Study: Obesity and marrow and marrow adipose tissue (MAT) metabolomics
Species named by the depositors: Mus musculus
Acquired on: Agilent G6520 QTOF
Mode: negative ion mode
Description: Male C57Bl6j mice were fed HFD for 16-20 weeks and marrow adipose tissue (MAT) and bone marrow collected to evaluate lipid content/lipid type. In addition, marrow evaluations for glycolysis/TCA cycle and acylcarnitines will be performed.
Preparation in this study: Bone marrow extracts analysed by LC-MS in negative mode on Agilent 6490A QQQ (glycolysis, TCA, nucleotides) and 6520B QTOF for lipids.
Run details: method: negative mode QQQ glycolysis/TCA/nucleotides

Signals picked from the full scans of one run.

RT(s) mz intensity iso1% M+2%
995 368.889 3.3e2 - -
995 208.069 2.8e2 - -
996 238.980 8.8e2 - -
996 275.113 6.4e2 - -
996 532.319 4.4e2 - -
997 517.284 6.8e2 - -
997 401.198 4.8e2 - -
997 130.087 4.6e2 - -
997 636.360 3.8e2 - -
997 445.230 3.7e2 - -
997 282.253 3.3e2 - -
998 317.091 4.4e2 - -
998 477.273 3.5e2 - -
998 390.255 3.3e2 - -
998 408.282 3.2e2 - -
999 464.266 4.9e2 - -
999 434.292 3.8e2 - -
999 546.317 3.7e2 - -
999 196.902 3.5e2 - -
1001 473.271 8.7e2 - -
1001 347.087 6.3e2 - -
1001 637.334 5.9e2 - -
1001 581.345 3.2e2 - -
1001 227.200 2.9e2 - -
1002 326.022 6.8e2 - -
1002 223.028 5.3e2 - -
1002 316.052 5.1e2 - -
1002 288.070 2.9e2 - -
1003 460.231 4.6e2 - -
1003 434.300 4.3e2 - -
1003 368.885 4.1e2 - -
1003 201.802 4.1e2 - -
1003 471.258 4.0e2 - -
1003 605.338 3.7e2 - -
1003 444.864 3.3e2 - -
1003 332.913 3.0e2 - -
1004 272.887 8.2e2 - -
1004 663.343 6.4e2 - -
1004 499.283 5.8e2 - -
1004 516.283 5.0e2 - -
1004 330.975 4.1e2 - -
1005 635.358 8.7e2 - -
1005 505.281 7.4e2 - -
1005 263.113 5.1e2 - -
1005 474.265 4.1e2 - -
1006 671.335 7.3e2 - -
1006 458.223 5.2e2 - -
1006 212.930 3.9e2 - -
1007 176.043 5.8e2 - -
1007 155.946 4.1e2 - -
1007 112.051 3.6e2 - -
1008 490.289 7.0e2 - -
1008 272.884 6.5e2 - -
1008 473.267 5.7e2 - -
1008 314.907 5.7e2 - -
1008 330.919 4.5e2 - -
1009 446.240 8.0e2 - -
1009 412.825 6.4e2 - -
1009 527.282 6.1e2 - -
1009 637.334 5.6e2 - -
1009 531.309 5.4e2 - -
1009 253.216 4.7e2 - -
1009 313.909 4.5e2 - -
1009 317.098 4.1e2 - -
1010 699.352 3.6e2 - -
1010 664.330 3.2e2 - -
1010 156.947 2.8e2 - -
1011 419.213 5.7e2 - -
1011 390.252 3.5e2 - -
1012 335.904 7.1e2 - -
1012 449.291 6.2e2 - -
1012 119.032 5.0e2 - -
1013 257.929 6.9e2 - -
1013 637.344 5.7e2 - -
1013 527.274 5.2e2 - -
1013 445.235 4.8e2 - -
1014 233.059 5.4e2 - -
1014 341.035 5.1e2 - -
1014 219.085 4.5e2 - -
1014 132.868 4.0e2 - -
1014 408.279 3.8e2 - -
1014 544.298 3.5e2 - -
1015 502.267 6.5e2 - -
1015 460.234 6.0e2 - -
1015 474.843 5.2e2 - -
1015 372.868 4.6e2 - -
1015 430.836 4.5e2 - -
1015 681.341 4.0e2 - -
1015 528.291 3.5e2 - -
1015 209.064 3.5e2 - -
1016 270.900 8.5e2 - -
1016 530.320 8.1e2 - -
1016 442.871 5.6e2 - -
1017 352.859 8.7e2 - -
1017 727.359 5.0e2 - -
1017 217.101 4.4e2 - -
1017 397.866 4.3e2 - -
1017 248.043 3.8e2 - -
1017 227.203 3.1e2 - -
1018 238.978 4.8e2 - -
1018 59.014 4.7e2 - -
1018 421.216 3.5e2 - -
1019 673.346 5.4e2 - -
1019 477.268 5.0e2 - -
1019 458.222 3.7e2 - -
1020 294.889 8.2e2 - -
1020 205.073 8.0e2 - -
1020 168.988 7.7e2 - -
1020 338.894 6.3e2 - -
1020 534.810 4.7e2 - -
1020 416.270 4.4e2 - -
1020 152.986 4.1e2 - -
1021 419.211 6.3e2 - -
1021 173.080 5.9e2 - -
1021 459.309 3.8e2 - -
1021 398.866 3.8e2 - -
1021 189.075 3.7e2 - -
1021 519.286 3.5e2 - -
1021 389.123 3.2e2 - -
1022 235.918 5.5e2 - -
1022 464.269 5.2e2 - -
1022 211.931 4.8e2 - -
1022 434.294 4.5e2 - -
1022 331.104 4.1e2 - -
1022 155.946 3.9e2 - -
1022 475.284 3.8e2 - -
1022 729.352 3.3e2 - -
1023 499.282 6.6e2 - -
1023 344.004 5.9e2 - -
1023 306.075 5.3e2 - -
1023 445.241 5.2e2 - -
1023 368.888 4.2e2 - -
1023 241.217 3.4e2 - -
1024 486.257 6.4e2 - -
1024 532.320 6.0e2 - -
1024 639.317 4.2e2 - -
1024 325.177 4.0e2 - -
1024 661.370 3.5e2 - -
1024 665.330 3.2e2 - -
1025 203.093 4.0e2 - -
1025 511.291 3.7e2 - -
1025 212.931 3.2e2 - -
1026 272.889 6.0e2 - -
1026 673.338 5.3e2 - -
1027 290.909 7.1e2 - -
1027 253.018 6.1e2 - -
1027 341.032 5.8e2 - -
1027 205.070 5.2e2 - -
1027 161.045 4.5e2 - -
1027 516.284 4.4e2 - -
1027 116.027 3.0e2 - -
1028 504.294 8.7e2 - -
1028 180.991 7.6e2 - -
1028 330.923 6.8e2 - -
1028 176.047 5.7e2 - -
1028 250.976 5.1e2 - -
1028 219.090 4.7e2 - -
1029 445.234 5.3e2 - -
1029 696.111 5.1e2 - -
1029 663.339 5.0e2 - -
1029 471.263 4.7e2 - -
1029 605.346 4.7e2 - -
1030 260.917 4.4e2 - -
1030 458.233 3.3e2 - -
1030 367.067 2.8e2 - -
1031 371.870 6.9e2 - -
1031 326.022 5.0e2 - -
1031 248.045 4.2e2 - -
1031 681.352 4.2e2 - -
1031 506.294 3.8e2 - -
1031 434.299 3.3e2 - -
1031 543.297 2.9e2 - -
1032 352.863 7.7e2 - -
1032 173.082 7.2e2 - -
1032 579.331 5.9e2 - -
1032 421.225 5.9e2 - -
1033 195.993 7.8e2 - -
1033 505.281 7.7e2 - -
1033 173.079 7.1e2 - -
1033 531.304 6.2e2 - -
1033 358.157 3.8e2 - -
1033 581.354 3.7e2 - -
1033 586.094 3.3e2 - -
1034 517.280 8.7e2 - -
1034 474.251 6.3e2 - -
1034 329.027 5.0e2 - -
1035 259.924 6.0e2 - -
1035 177.041 5.4e2 - -
1035 238.983 4.0e2 - -
1036 253.218 5.5e2 - -
1036 471.940 3.4e2 - -
1037 418.230 7.4e2 - -
1037 485.266 5.4e2 - -
1037 73.030 3.7e2 - -
1038 194.997 6.6e2 - -
1038 532.317 5.3e2 - -
1038 445.243 4.6e2 - -
1039 490.279 8.5e2 - -
1039 136.891 6.4e2 - -
1040 392.945 5.9e2 - -
